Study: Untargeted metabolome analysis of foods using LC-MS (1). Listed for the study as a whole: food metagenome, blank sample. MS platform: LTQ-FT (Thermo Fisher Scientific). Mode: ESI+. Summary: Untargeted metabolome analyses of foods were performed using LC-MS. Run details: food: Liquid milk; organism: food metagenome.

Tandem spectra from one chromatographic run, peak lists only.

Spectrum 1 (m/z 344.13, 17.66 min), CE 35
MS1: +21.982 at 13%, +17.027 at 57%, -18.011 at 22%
strong (>30%): 325.9631
medium (5-30%): 301.3342 296.0057 286.1478 253.1222 162.8655

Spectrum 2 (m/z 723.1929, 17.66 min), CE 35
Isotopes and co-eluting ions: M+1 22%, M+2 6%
strong (>30%): 563.1055 381.3188
medium (5-30%): 461.8379 383.2873

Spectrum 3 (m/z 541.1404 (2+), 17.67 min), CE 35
strong (>30%): 739.0472
medium (5-30%): 740.3188 721.1484 526.6638 369.9515 361.4097 163.1287
weak (<5%): 325.1732

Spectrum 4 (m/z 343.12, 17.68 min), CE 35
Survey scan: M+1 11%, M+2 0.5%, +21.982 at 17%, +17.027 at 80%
strong (>30%): 324.8589
medium (5-30%): 306.7844 180.8611 162.8579

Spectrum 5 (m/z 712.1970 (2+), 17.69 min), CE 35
strong (>30%): 738.9782 541.1526
medium (5-30%): 597.1380 369.9570 342.8484 324.9019

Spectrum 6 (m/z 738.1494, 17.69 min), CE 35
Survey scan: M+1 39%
strong (>30%): 619.0544
medium (5-30%): 680.0862 678.9750 649.1955 576.9777 457.1431 397.1012

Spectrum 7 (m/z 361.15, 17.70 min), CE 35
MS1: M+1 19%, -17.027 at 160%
strong (>30%): 353.0914 343.9885
medium (5-30%): 343.0698 332.2765 325.9763 281.1923 190.9496
weak (<5%): 182.0166

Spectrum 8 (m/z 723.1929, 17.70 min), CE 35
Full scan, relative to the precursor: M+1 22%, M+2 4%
strong (>30%): 697.5898 627.1867 463.8435 382.3061
medium (5-30%): 608.9604 381.2632

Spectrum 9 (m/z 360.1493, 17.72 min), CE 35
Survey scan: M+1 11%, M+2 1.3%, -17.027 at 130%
strong (>30%): 342.9535
weak (<5%): 324.7194

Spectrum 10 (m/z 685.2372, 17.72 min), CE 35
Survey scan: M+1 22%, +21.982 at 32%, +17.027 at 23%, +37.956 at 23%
strong (>30%): 667.9382 343.8917
medium (5-30%): 342.7465

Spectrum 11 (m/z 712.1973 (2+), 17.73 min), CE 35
strong (>30%): 738.8940 541.0544
medium (5-30%): 1261.8884 1174.7358 679.0240 653.2270 651.9037 649.1907 618.8542 549.7116 342.8745
weak (<5%): 289.7555

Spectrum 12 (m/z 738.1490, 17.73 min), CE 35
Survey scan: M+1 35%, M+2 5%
strong (>30%): 619.0262 457.1228
medium (5-30%): 721.1254 649.0962 620.0480 577.1390 567.5813 517.2196 397.0185
weak (<5%): 679.2234 456.1007

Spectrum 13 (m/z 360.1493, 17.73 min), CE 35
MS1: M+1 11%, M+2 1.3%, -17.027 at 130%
strong (>30%): 352.9972 343.8828
medium (5-30%): 352.0246 332.1874 281.2271 259.0381 144.9744

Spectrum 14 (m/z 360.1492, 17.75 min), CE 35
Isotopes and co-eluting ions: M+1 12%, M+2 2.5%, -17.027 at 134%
strong (>30%): 342.9644
medium (5-30%): 324.9774

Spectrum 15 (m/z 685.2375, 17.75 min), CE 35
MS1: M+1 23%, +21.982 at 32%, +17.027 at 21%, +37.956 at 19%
strong (>30%): 667.8248 342.3268 271.9946
medium (5-30%): 488.2156 464.9004 415.2673

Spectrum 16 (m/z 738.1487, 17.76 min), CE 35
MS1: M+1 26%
strong (>30%): 679.1296 618.9997 457.1003 456.1356
medium (5-30%): 721.1951 680.1893 619.9867 577.9103 576.9380 567.4294 558.9468 540.1608 538.2710 537.6412 498.9201 438.0347 397.0460
weak (<5%): 601.1533 508.0529 439.1581

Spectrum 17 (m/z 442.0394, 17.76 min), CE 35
strong (>30%): 396.0747
medium (5-30%): 395.4544

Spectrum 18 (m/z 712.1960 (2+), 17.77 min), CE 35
strong (>30%): 739.0672 541.1646
medium (5-30%): 1081.0991 694.2798 693.3495 678.8154 675.9798 649.0755 370.3632
weak (<5%): 684.8981

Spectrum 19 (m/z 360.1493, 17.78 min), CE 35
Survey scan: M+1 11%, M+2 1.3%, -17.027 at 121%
strong (>30%): 342.9771
medium (5-30%): 324.8112

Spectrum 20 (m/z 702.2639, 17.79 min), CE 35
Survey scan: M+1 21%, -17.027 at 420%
strong (>30%): 684.6314 530.1417 520.9812 497.9411
medium (5-30%): 528.2798

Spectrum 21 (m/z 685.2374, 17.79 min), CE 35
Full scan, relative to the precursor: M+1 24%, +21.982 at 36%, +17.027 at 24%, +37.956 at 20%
strong (>30%): 668.0295 649.9472 487.6790 371.0468 343.8417 325.1121
medium (5-30%): 430.8404 429.9110 342.9409 326.1994

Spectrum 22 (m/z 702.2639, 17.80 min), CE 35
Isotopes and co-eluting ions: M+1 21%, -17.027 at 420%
strong (>30%): 277.6130

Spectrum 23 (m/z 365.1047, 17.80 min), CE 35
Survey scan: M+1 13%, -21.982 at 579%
strong (>30%): 347.2304 305.1061
medium (5-30%): 306.1371 203.0405 185.0958
weak (<5%): 245.1834

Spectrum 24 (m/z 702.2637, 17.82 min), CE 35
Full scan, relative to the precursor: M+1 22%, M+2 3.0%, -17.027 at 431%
strong (>30%): 505.2177 381.2811

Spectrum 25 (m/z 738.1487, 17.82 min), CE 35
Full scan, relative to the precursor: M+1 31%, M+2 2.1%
strong (>30%): 720.1367 456.0585
medium (5-30%): 702.3564 679.3893 678.7560 439.2554
weak (<5%): 618.2691 337.1105

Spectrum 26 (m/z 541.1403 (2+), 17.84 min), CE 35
strong (>30%): 739.1268
medium (5-30%): 369.8755
weak (<5%): 577.0324

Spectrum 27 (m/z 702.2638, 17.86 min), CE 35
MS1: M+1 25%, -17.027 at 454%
strong (>30%): 684.8423 683.8615 382.4951 343.1319 185.3763

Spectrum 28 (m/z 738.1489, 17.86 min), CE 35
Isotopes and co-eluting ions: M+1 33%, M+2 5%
strong (>30%): 678.8747 456.0734
medium (5-30%): 720.1050 619.0377 557.7950 438.2489 396.1715 336.6622
weak (<5%): 379.1073

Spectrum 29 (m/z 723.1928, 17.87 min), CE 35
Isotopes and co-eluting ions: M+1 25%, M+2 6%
strong (>30%): 705.4033 487.0078 382.4399

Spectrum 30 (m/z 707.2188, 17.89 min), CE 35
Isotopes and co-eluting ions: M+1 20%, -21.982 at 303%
strong (>30%): 365.2509

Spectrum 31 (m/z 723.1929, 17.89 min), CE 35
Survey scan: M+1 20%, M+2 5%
strong (>30%): 522.1651 381.3402
medium (5-30%): 633.2463 489.7512
weak (<5%): 700.0878

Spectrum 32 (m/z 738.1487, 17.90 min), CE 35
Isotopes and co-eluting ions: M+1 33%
strong (>30%): 456.2159
medium (5-30%): 719.9601 678.9922 619.0511 438.1679
weak (<5%): 678.3670

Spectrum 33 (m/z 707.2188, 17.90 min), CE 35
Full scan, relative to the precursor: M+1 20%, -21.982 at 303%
strong (>30%): 366.3194 365.2725
weak (<5%): 537.3265

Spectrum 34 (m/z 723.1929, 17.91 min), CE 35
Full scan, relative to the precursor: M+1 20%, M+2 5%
strong (>30%): 626.0179 545.2261 382.2931 381.3871

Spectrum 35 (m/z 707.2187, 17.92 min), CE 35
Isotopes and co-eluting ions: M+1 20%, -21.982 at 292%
strong (>30%): 365.2426

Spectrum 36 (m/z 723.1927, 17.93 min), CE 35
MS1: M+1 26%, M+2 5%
strong (>30%): 551.7632 403.0413 381.2095
medium (5-30%): 684.2493 663.0574 582.5617

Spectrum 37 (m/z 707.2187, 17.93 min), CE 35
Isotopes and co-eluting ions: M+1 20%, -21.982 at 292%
strong (>30%): 366.1213 365.1036

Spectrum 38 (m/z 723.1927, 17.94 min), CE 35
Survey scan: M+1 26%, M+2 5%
strong (>30%): 678.1824 381.1705
medium (5-30%): 626.1519

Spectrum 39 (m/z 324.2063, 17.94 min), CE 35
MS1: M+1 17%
strong (>30%): 268.2031

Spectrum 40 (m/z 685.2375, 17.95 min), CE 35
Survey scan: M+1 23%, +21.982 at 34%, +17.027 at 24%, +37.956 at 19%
strong (>30%): 666.7855 649.2313 505.0163 502.8868 342.9963 324.8382
medium (5-30%): 667.5084 487.2921 486.5284

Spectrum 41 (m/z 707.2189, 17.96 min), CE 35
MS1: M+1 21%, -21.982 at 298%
strong (>30%): 365.1539

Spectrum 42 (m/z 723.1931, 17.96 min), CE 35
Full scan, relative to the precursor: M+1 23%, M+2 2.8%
strong (>30%): 552.4622 381.1954
medium (5-30%): 342.5770 243.5248

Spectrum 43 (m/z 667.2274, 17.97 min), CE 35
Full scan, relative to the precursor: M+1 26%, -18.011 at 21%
strong (>30%): 658.3753 649.0399 648.3685 508.0557 487.0950 451.2316 323.9557
medium (5-30%): 643.1656 607.2695 545.9232 505.1541 342.9706 324.8531 318.9175

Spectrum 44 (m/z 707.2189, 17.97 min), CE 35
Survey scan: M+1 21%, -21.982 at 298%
strong (>30%): 366.3024 365.2283

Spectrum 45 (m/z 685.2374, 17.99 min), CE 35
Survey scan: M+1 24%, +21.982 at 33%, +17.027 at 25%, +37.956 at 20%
strong (>30%): 667.1780 666.5729 504.6898 342.9732
medium (5-30%): 664.8332 649.1982 646.7750 428.6777 325.2242 289.2409
weak (<5%): 408.1243

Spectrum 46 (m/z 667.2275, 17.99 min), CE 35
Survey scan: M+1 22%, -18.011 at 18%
strong (>30%): 648.9012
medium (5-30%): 505.0969 504.2122 487.3108 486.4166 325.3598 324.6711

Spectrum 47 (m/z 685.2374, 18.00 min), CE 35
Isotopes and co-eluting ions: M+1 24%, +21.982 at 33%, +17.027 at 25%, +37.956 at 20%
strong (>30%): 668.8485 650.8645 493.6019 219.8565

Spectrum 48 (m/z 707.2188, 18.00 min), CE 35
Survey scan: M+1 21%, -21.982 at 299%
strong (>30%): 691.0659 673.1326
medium (5-30%): 649.1834 547.4875 529.2248 510.8892 493.0677 463.1438 438.1992 367.1404 366.2578 365.3084 349.3087 330.9361

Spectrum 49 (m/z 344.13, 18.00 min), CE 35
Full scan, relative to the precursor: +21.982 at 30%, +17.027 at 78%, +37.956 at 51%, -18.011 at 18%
strong (>30%): 326.0380
medium (5-30%): 199.9480 163.8983

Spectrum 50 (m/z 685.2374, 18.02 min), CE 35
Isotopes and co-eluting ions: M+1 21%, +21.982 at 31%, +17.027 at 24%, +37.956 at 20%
strong (>30%): 666.8419 342.9844 324.8695
medium (5-30%): 648.9481 612.9865 504.7302 486.8898 341.1203
weak (<5%): 503.5549

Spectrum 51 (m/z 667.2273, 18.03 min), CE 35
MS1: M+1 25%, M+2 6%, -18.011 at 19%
strong (>30%): 487.1150 325.0161
medium (5-30%): 649.0750 504.7364 465.5290 343.3149
